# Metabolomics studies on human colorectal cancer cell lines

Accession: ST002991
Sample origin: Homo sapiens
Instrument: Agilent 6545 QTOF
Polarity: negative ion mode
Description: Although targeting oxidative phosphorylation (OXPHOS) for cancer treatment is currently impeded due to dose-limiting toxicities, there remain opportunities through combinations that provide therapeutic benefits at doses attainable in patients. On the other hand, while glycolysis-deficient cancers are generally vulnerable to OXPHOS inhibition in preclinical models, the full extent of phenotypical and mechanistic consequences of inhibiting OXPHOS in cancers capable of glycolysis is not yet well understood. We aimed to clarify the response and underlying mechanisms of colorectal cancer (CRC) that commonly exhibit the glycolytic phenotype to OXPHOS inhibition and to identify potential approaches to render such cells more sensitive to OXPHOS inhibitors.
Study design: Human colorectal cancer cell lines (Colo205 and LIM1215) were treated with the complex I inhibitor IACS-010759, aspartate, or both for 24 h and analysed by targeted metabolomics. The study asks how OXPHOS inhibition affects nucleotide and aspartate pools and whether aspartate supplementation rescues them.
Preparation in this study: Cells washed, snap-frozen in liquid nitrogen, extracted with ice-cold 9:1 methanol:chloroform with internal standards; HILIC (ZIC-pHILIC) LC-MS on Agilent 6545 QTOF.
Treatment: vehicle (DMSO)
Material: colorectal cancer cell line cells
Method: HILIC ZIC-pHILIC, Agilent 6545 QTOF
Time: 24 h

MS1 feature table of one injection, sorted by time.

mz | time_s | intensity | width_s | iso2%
305.066 | 891 | 2.2e3 | 31 | -
73.030 | 891 | 2.1e3 | 24 | -
171.004 | 892 | 7.4e3 | 21 | -
391.152 | 892 | 2.5e3 | 29 | -
85.041 | 893 | 6.1e3 | 28 | -
341.171 | 893 | 5.2e3 | 15 | -
594.961 | 893 | 3.2e3 | 74 | -
335.069 | 893 | 2.9e3 | 18 | -
544.225 | 893 | 2.7e3 | 13 | -
152.996 | 893 | 3.9e3 | 15 | -
572.079 | 893 | 3.7e3 | 20 | -
258.940 | 893 | 3.2e3 | 11 | -
348.090 | 893 | 2.5e3 | 12 | -
356.051 | 893 | 2.5e3 | 7 | -
124.029 | 893 | 2.3e3 | 22 | -
242.041 | 894 | 4.7e3 | 26 | -
78.969 | 894 | 3.8e3 | 11 | -
124.015 | 894 | 3.6e3 | 20 | -
168.024 | 895 | 7.8e3 | 22 | -
101.037 | 895 | 5.4e3 | 20 | -
335.048 | 895 | 6.2e3 | 18 | -
233.924 | 895 | 2.3e3 | 21 | -
419.006 | 895 | 2.1e3 | 20 | -
182.032 | 896 | 4.5e3 | 21 | -
281.003 | 896 | 3.1e3 | 16 | -
435.106 | 896 | 2.2e3 | 17 | -
166.013 | 897 | 8.1e3 | 24 | -
166.028 | 897 | 4.7e3 | 24 | -
189.033 | 897 | 3.4e3 | 32 | -
182.046 | 897 | 2.4e3 | 5 | -
247.455 | 897 | 2.3e3 | 5 | -
222.116 | 897 | 2.2e3 | 21 | -
222.098 | 898 | 4.2e3 | 20 | -
232.093 | 898 | 3.2e3 | 26 | -
60.994 | 899 | 4.0e3 | 41 | -
211.001 | 901 | 3.0e3 | 20 | -
326.057 | 901 | 2.7e3 | 25 | -
544.991 | 901 | 2.2e3 | 14 | -
432.009 | 902 | 2.4e3 | 24 | -
139.014 | 902 | 2.1e3 | 11 | -
149.045 | 903 | 2.8e3 | 19 | -
247.448 | 903 | 2.4e3 | 10 | -
494.992 | 904 | 2.5e3 | 11 | -
242.040 | 905 | 2.3e3 | 4 | -
235.972 | 905 | 3.1e3 | 58 | -
238.127 | 905 | 2.4e3 | 28 | -
71.024 | 907 | 6.2e3 | 33 | -
145.061 | 907 | 2.3e3 | 24 | -
238.998 | 907 | 2.3e3 | 16 | -
380.979 | 907 | 2.5e3 | 7 | -
252.063 | 908 | 3.4e3 | 26 | -
326.030 | 908 | 3.4e3 | 87 | -
233.039 | 908 | 2.6e3 | 20 | -
526.039 | 909 | 3.0e3 | 10 | -
314.929 | 909 | 2.5e3 | 15 | -
172.019 | 910 | 2.4e3 | 28 | -
78.978 | 910 | 2.2e3 | 18 | -
383.113 | 911 | 3.1e3 | 11 | -
338.003 | 911 | 3.5e3 | 19 | -
77.981 | 911 | 2.1e3 | 59 | -
188.939 | 912 | 5.0e3 | 32 | -
494.992 | 912 | 2.3e3 | 13 | -
315.929 | 912 | 2.2e3 | 26 | -
144.061 | 912 | 2.1e3 | 40 | -
255.232 | 913 | 2.8e3 | 122 | -
310.922 | 914 | 2.8e3 | 13 | -
208.952 | 914 | 2.1e3 | 15 | -
310.901 | 915 | 6.0e3 | 26 | -
127.026 | 915 | 3.0e3 | 27 | -
391.907 | 915 | 2.3e3 | 24 | -
313.951 | 916 | 5.3e3 | 30 | -
292.911 | 916 | 4.8e3 | 14 | -
155.962 | 916 | 3.1e3 | 37 | -
444.995 | 916 | 2.9e3 | 15 | -
174.957 | 916 | 1.0e4 | 34 | -
173.974 | 916 | 7.3e3 | 32 | -
164.054 | 916 | 4.3e3 | 17 | -
163.024 | 916 | 4.1e3 | 19 | -
194.906 | 916 | 3.3e3 | 73 | -
164.038 | 917 | 8.2e3 | 19 | -
136.951 | 917 | 7.9e3 | 35 | -
411.089 | 917 | 3.6e3 | 41 | -
122.983 | 917 | 3.5e3 | 22 | -
189.035 | 917 | 3.2e3 | 12 | -
320.895 | 917 | 2.2e3 | 20 | -
139.999 | 917 | 2.2e3 | 27 | -
353.079 | 919 | 5.8e3 | 53 | -
204.913 | 919 | 2.5e3 | 33 | -
293.890 | 919 | 2.4e3 | 18 | -
138.941 | 920 | 2.5e3 | 26 | -
111.001 | 920 | 2.3e3 | 18 | -
190.998 | 920 | 2.2e3 | 118 | -
325.204 | 920 | 3.2e3 | 26 | -
228.931 | 920 | 3.0e3 | 24 | -
310.922 | 920 | 2.8e3 | 3 | -
294.901 | 920 | 2.6e3 | 28 | -
139.016 | 920 | 2.3e3 | 7 | -
336.919 | 920 | 2.3e3 | 33 | -
406.900 | 920 | 2.2e3 | 27 | -
144.045 | 921 | 4.5e3 | 30 | -
331.000 | 921 | 2.9e3 | 91 | -
292.890 | 922 | 8.8e3 | 26 | -
155.947 | 922 | 6.8e3 | 30 | -
280.103 | 922 | 3.2e3 | 14 | -
159.066 | 922 | 2.2e3 | 33 | -
247.448 | 922 | 2.2e3 | 13 | -
165.055 | 922 | 9.7e3 | 17 | -
292.911 | 922 | 4.8e3 | 10 | -
156.947 | 922 | 3.5e3 | 7 | -
188.956 | 922 | 3.1e3 | 26 | -
242.051 | 922 | 3.0e3 | 18 | -
344.999 | 922 | 2.8e3 | 29 | -
326.030 | 923 | 3.9e3 | 34 | -
394.997 | 923 | 3.6e3 | 10 | -
544.992 | 923 | 2.1e3 | 3 | -
122.968 | 924 | 5.5e3 | 35 | -
435.106 | 924 | 4.5e3 | 21 | -
191.015 | 924 | 2.3e3 | 18 | -
310.922 | 924 | 3.0e3 | 8 | -
314.929 | 924 | 2.2e3 | 14 | -
154.056 | 925 | 2.1e3 | 9 | -
156.959 | 926 | 2.2e3 | 5 | -
89.025 | 927 | 6.4e3 | 32 | -
234.923 | 927 | 5.2e3 | 44 | -
175.070 | 927 | 2.2e3 | 14 | -
366.885 | 927 | 2.2e3 | 18 | -
234.940 | 929 | 3.0e3 | 8 | -
209.934 | 930 | 9.8e3 | 43 | -
290.087 | 930 | 7.8e3 | 22 | -
170.848 | 930 | 7.8e3 | 18 | -
209.951 | 930 | 5.3e3 | 43 | -
179.072 | 930 | 4.9e3 | 22 | -
290.109 | 930 | 3.7e3 | 22 | -
418.098 | 930 | 3.1e3 | 7 | -
154.052 | 930 | 2.4e3 | 7 | -
290.907 | 930 | 2.2e3 | 40 | -
146.025 | 931 | 7.4e3 | 559 | -
664.115 | 932 | 4.8e3 | 17 | -
113.024 | 932 | 3.2e3 | 26 | -
89.037 | 932 | 3.2e3 | 34 | -
287.931 | 932 | 2.7e3 | 16 | -
174.844 | 932 | 2.7e3 | 28 | -
179.055 | 932 | 1.1e4 | 24 | -
174.828 | 932 | 6.3e3 | 24 | -
168.851 | 932 | 4.6e3 | 20 | -
137.987 | 933 | 9.2e3 | 91 | -
179.035 | 933 | 6.6e3 | 20 | -
172.846 | 933 | 6.0e3 | 20 | -
326.061 | 933 | 3.6e3 | 15 | -
187.061 | 933 | 2.5e3 | 32 | -
143.035 | 933 | 2.1e3 | 25 | -
235.007 | 934 | 3.1e3 | 59 | -
87.020 | 934 | 2.1e3 | 28 | -
138.001 | 934 | 4.9e3 | 95 | -
810.068 | 934 | 3.6e3 | 18 | -
382.570 | 936 | 1.0e4 | 21 | -
212.931 | 936 | 4.2e3 | 21 | -
214.089 | 936 | 3.6e3 | 47 | -
373.082 | 936 | 3.1e3 | 170 | -
171.832 | 936 | 2.9e3 | 34 | -
789.088 | 936 | 2.4e3 | 18 | -
139.014 | 936 | 2.3e3 | 22 | -
211.949 | 936 | 2.3e3 | 19 | -
216.036 | 936 | 6.0e3 | 18 | -
216.053 | 936 | 3.4e3 | 18 | -
388.967 | 936 | 2.1e3 | 22 | -
214.072 | 937 | 8.2e3 | 41 | -
418.076 | 937 | 7.0e3 | 116 | -
258.940 | 937 | 4.9e3 | 76 | -
191.066 | 937 | 4.7e3 | 30 | -
312.907 | 937 | 4.7e3 | 28 | -
132.882 | 937 | 3.9e3 | 24 | -
87.009 | 937 | 3.5e3 | 26 | -
233.039 | 937 | 2.7e3 | 42 | -
383.550 | 937 | 2.5e3 | 16 | -
331.070 | 937 | 2.3e3 | 18 | -
788.086 | 938 | 7.4e3 | 18 | -
92.928 | 938 | 7.2e3 | 22 | -
94.925 | 938 | 5.8e3 | 20 | -
118.900 | 938 | 4.1e3 | 27 | -
330.917 | 938 | 3.6e3 | 20 | -
283.049 | 938 | 2.9e3 | 25 | -
312.928 | 938 | 2.8e3 | 22 | -
191.084 | 938 | 2.4e3 | 11 | -
361.006 | 939 | 5.7e3 | 25 | -
336.897 | 939 | 4.9e3 | 76 | -
283.029 | 939 | 4.6e3 | 26 | -
469.942 | 939 | 2.2e3 | 5 | -
767.108 | 939 | 1.0e4 | 19 | -
257.819 | 939 | 3.8e3 | 18 | -
79.958 | 939 | 3.3e3 | 18 | -
462.090 | 939 | 2.7e3 | 18 | -
154.052 | 939 | 2.4e3 | 30 | -
258.920 | 940 | 1.0e4 | 85 | -
258.981 | 940 | 3.5e3 | 13 | -
361.028 | 940 | 2.9e3 | 28 | -
167.836 | 940 | 2.7e3 | 32 | -
94.938 | 940 | 2.6e3 | 22 | -
426.076 | 940 | 2.6e3 | 24 | -
311.167 | 941 | 7.9e3 | 22 | -
